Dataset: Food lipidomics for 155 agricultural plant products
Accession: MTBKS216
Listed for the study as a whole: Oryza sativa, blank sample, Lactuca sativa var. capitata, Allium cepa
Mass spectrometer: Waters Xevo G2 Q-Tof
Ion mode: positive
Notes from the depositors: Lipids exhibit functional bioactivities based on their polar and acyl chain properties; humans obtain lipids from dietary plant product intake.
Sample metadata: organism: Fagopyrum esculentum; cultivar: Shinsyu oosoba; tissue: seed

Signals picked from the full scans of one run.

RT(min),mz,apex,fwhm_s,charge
0.72,241.1468,9.5e2,3,-
0.72,225.1513,8.6e2,10,-
0.72,139.0512,1.5e3,4,-
0.72,253.1430,1.2e3,17,-
0.72,225.1095,9.6e2,4,-
0.72,185.1162,9.6e2,2,-
0.72,193.1250,7.9e2,4,-
0.72,179.1095,7.7e2,3,-
0.72,269.1382,7.6e2,2,-
0.72,181.1184,6.2e2,1,-
0.72,258.1340,8.3e2,2,-
0.73,188.9592,1.6e3,7,-
0.73,274.1647,1.0e3,2,-
0.73,139.0729,8.7e2,2,-
0.73,229.1090,6.9e2,6,-
0.73,251.1867,8.0e2,4,-
0.73,302.1920,7.3e2,10,-
0.73,295.1934,6.7e2,1,-
0.73,271.1891,6.7e2,3,-
0.74,391.2862,9.1e2,1,-
0.74,205.0876,1.4e3,10,-
0.74,239.1302,1.1e3,2,-
0.74,269.1693,6.0e2,2,-
0.75,146.9817,1.7e3,14,-
0.75,293.2088,8.2e2,2,-
0.75,257.1464,6.1e2,2,-
0.75,103.9566,9.5e2,2,-
0.75,195.1397,7.8e2,8,-
0.75,213.1485,7.6e2,2,-
0.75,229.1435,1.2e3,4,-
0.75,223.1348,1.0e3,2,-
0.75,251.1917,7.5e2,2,-
0.75,227.2022,6.3e2,4,-
0.76,255.1602,1.1e3,3,-
0.76,215.1288,6.9e2,5,-
0.76,170.1258,1.8e3,2,-
0.76,199.0979,9.0e2,4,-
0.76,195.1019,7.9e2,2,-
0.77,121.1015,7.7e2,1,-
0.77,171.1493,1.3e3,20,-
0.77,127.0772,1.1e3,2,-
0.77,251.1749,1.0e3,1,-
0.77,274.1701,9.1e2,2,-
0.77,181.1212,7.6e2,3,-
0.77,283.1536,6.9e2,8,-
0.78,237.1498,1.0e3,2,-
0.78,295.2268,7.7e2,8,-
0.78,244.1609,1.5e3,1,-
0.78,188.9569,1.2e3,3,-
0.78,213.1138,1.6e3,13,-
0.78,391.2817,9.9e2,4,-
0.78,245.1425,8.3e2,5,-
0.78,165.0882,7.5e2,3,-
0.78,302.1990,6.9e2,3,-
0.78,285.1700,6.3e2,3,-
0.79,239.1269,1.2e3,3,-
0.79,151.0976,7.0e2,2,-
0.79,179.1114,1.0e3,3,-
0.80,199.1678,7.0e2,3,-
0.80,228.1951,1.5e3,4,-
0.80,244.1553,8.2e2,2,-
0.81,197.1183,1.2e3,10,-
0.81,271.1563,8.5e2,3,-
0.81,167.1037,7.1e2,2,-
0.81,229.1054,6.1e2,2,-
0.81,267.1519,1.1e3,2,-
0.81,255.2005,7.7e2,2,-
0.81,274.1667,7.5e2,2,-
0.81,234.1363,6.2e2,3,-
0.81,260.1827,6.1e2,3,-
0.81,195.1373,1.1e3,5,-
0.81,262.1630,8.3e2,2,-
0.81,183.1393,6.1e2,8,-
0.82,171.1536,1.1e3,3,-
0.82,197.1522,7.3e2,6,-
0.82,193.1445,6.0e2,6,-
0.83,225.1491,1.2e3,4,-
0.83,239.1289,1.1e3,13,-
0.83,293.2047,8.0e2,1,-
0.83,239.1217,8.1e2,4,-
0.83,243.1237,7.5e2,4,-
0.83,185.0819,7.1e2,13,-
0.83,259.1177,6.1e2,1,-
0.84,201.1098,1.1e3,3,-
0.84,211.0984,8.7e2,2,-
0.84,197.1552,8.2e2,3,-
0.84,130.1577,6.6e2,4,-
0.84,288.1774,8.6e2,2,-
0.84,227.2014,8.2e2,3,-
0.84,199.1715,7.0e2,3,-
0.84,217.1084,6.8e2,2,-
0.84,229.1448,1.4e3,6,-
0.84,190.9577,1.2e3,6,-
0.84,193.1224,9.5e2,3,-
0.84,257.2102,7.8e2,2,-
0.84,318.1873,6.8e2,2,-
0.84,244.1520,6.4e2,2,-
0.85,253.1801,1.3e3,1,-
0.85,253.1439,1.5e3,5,-
0.85,199.1358,9.7e2,2,-
0.85,280.1650,6.5e2,2,-
0.86,265.1409,1.0e3,2,-
0.86,295.2281,8.8e2,2,-
0.86,269.1774,6.8e2,7,-
0.86,129.0994,6.7e2,1,-
0.86,257.1418,6.5e2,4,-
0.86,151.1502,6.0e2,1,-
0.87,153.0922,1.1e3,6,-
0.87,111.0820,8.0e2,7,-
0.87,181.1238,7.8e2,3,-
0.87,391.2881,7.7e2,3,-
0.87,285.1715,7.7e2,3,-
0.87,201.1175,6.6e2,2,-
0.87,113.0608,8.4e2,2,-
0.87,267.1616,6.8e2,1,-
0.87,239.1645,6.3e2,4,-
0.87,141.0915,1.2e3,2,-
0.87,274.1675,9.9e2,3,-
0.87,243.1194,6.5e2,2,-
0.87,197.0831,6.4e2,1,-
0.88,246.1718,9.2e2,2,-
0.88,237.1480,8.7e2,5,-
0.88,234.1319,7.0e2,3,-
0.88,209.1193,1.0e3,9,-
0.88,215.1275,6.2e2,3,-
0.89,213.1488,1.0e3,6,-
0.89,269.1407,9.3e2,3,-
0.89,211.0990,8.0e2,4,-
0.89,271.1933,6.5e2,4,-
0.89,139.0762,1.3e3,4,-
0.89,201.1110,1.2e3,3,-
0.89,225.1473,8.2e2,1,-
0.90,197.1189,1.1e3,6,-
0.90,203.1030,8.7e2,2,-
0.90,258.1283,7.2e2,2,-
0.90,179.1043,6.6e2,3,-
0.90,209.1162,1.1e3,3,-
0.90,253.1829,8.6e2,4,-
0.90,119.0896,8.6e2,5,-
0.90,115.0790,8.1e2,4,-
0.90,251.1729,7.8e2,2,-
0.90,134.1184,6.1e2,2,-
0.90,302.1931,6.0e2,2,-
0.90,244.1556,1.4e3,3,-
0.90,251.1305,9.9e2,2,-
0.90,271.2016,9.2e2,2,-
0.90,167.0707,8.8e2,2,-
0.90,269.1704,7.1e2,3,-
0.90,251.1600,6.4e2,2,-
0.91,260.1496,1.4e3,12,-
0.91,151.1116,1.3e3,2,-
0.91,267.1569,1.2e3,3,-
0.91,295.1915,1.0e3,2,-
0.91,265.1464,8.8e2,2,-
0.91,165.0942,6.9e2,5,-
0.91,213.1436,7.1e2,3,-
0.91,101.0612,6.9e2,14,-
0.91,223.0975,6.2e2,2,-
0.92,288.1807,1.0e3,5,-
0.92,185.1137,9.9e2,3,-
0.92,280.1623,6.8e2,1,-
0.93,229.1423,1.1e3,2,-
0.93,276.1454,1.1e3,3,-
0.93,223.1347,8.4e2,8,-
0.93,391.2865,7.4e2,2,-
0.93,195.1406,7.3e2,4,-
0.93,253.1428,1.3e3,2,-
0.93,185.1184,1.3e3,12,-
0.93,179.1086,9.6e2,7,-
0.93,271.1563,8.4e2,1,-
0.94,187.1264,1.0e3,2,-
0.94,193.1238,8.2e2,2,-
0.94,237.1541,7.3e2,2,-
0.94,199.1284,7.7e2,1,-
0.94,221.1168,7.6e2,2,-
0.94,297.2462,7.0e2,2,-
0.94,235.1298,1.5e3,2,-
0.94,315.2517,7.5e2,2,-
0.94,169.1249,7.4e2,9,-
0.95,228.2029,1.4e3,4,-
0.95,213.1133,1.3e3,15,-
0.95,211.0960,8.9e2,3,-
0.95,215.1301,8.3e2,3,-
0.95,121.1016,7.2e2,3,-
0.95,213.1505,9.4e2,3,-
0.95,295.2297,7.9e2,3,-
0.95,218.1393,7.5e2,2,-
0.95,251.1901,7.1e2,2,-
0.95,311.1825,6.8e2,1,-
0.96,197.1544,7.2e2,7,-
0.96,205.0838,1.1e3,2,-
0.96,271.1883,8.6e2,2,-
0.96,391.2815,8.6e2,6,-
0.96,139.0765,8.6e2,6,-
0.97,253.1464,9.2e2,2,-
0.97,244.1584,8.2e2,2,-
0.97,269.1771,6.3e2,3,-
0.97,187.0965,1.1e3,3,-
0.97,245.1392,8.8e2,5,-
0.97,195.1023,8.6e2,2,-
